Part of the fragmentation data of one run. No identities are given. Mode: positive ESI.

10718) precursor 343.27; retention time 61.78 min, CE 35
136.05  43, 137.70  38, 149.08  60, 249.01  42, 307.64  50, 308.29  57, 325.30  1000, 326.72  79

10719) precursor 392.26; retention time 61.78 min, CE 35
114.80  197, 122.93  118, 125.15  211, 148.91  316, 149.95  1000, 164.98  139, 167.07  677, 167.86  248, 172.74  215, 188.14  154, 220.99  175, 228.11  347, 261.58  131, 279.15  543, 280.00  559, 302.16  160, 320.04  135, 343.14  197, 346.28  190, 356.90  399, 374.01  223, 375.23  716

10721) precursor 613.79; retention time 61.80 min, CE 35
346.14  314, 355.29  172, 369.39  106, 411.39  617, 481.75  125, 495.34  349, 556.68  54, 593.85  604, 595.19  1000, 596.16  197

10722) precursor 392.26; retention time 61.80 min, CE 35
102.32  163, 149.00  602, 149.99  405, 157.05  220, 167.08  254, 167.85  220, 179.33  223, 205.10  306, 240.19  440, 246.93  193, 251.79  164, 261.77  171, 278.80  683, 279.94  487, 318.33  319, 325.11  169, 332.35  189, 338.35  157, 357.07  762, 361.04  804, 374.14  540, 375.00  1000

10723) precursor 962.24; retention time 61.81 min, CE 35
913.10  1000, 934.03  900

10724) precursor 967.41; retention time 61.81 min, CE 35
396.41  328, 807.45  1000, 925.70  313, 926.32  270, 939.33  198

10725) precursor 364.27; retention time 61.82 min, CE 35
109.08  184, 112.73  197, 127.01  318, 151.74  212, 171.01  126, 182.96  72, 255.84  284, 297.18  277, 324.98  109, 329.00  212, 346.31  1000

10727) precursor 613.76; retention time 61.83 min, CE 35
177.05  112, 297.10  1000, 365.42  385, 401.21  130, 422.79  711, 455.07  78, 470.70  129, 499.18  146, 563.95  273, 567.10  171, 569.05  303, 596.08  265

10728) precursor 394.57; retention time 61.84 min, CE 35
120.95  493, 151.15  719, 179.05  769, 186.75  252, 207.06  582, 218.28  494, 220.03  191, 307.35  947, 358.51  632, 364.16  365, 377.32  1000

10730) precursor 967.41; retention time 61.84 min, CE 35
296.29  322, 366.67  154, 920.96  1000, 950.00  373

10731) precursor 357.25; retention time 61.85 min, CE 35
259.09  32, 315.19  34, 316.20  75, 321.22  168, 339.21  1000, 348.72  41

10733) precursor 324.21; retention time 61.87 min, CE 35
212.07  56, 268.14  1000

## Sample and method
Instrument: LTQ-FT (Thermo Fisher Scientific)
Sample: a blank or control run
Study: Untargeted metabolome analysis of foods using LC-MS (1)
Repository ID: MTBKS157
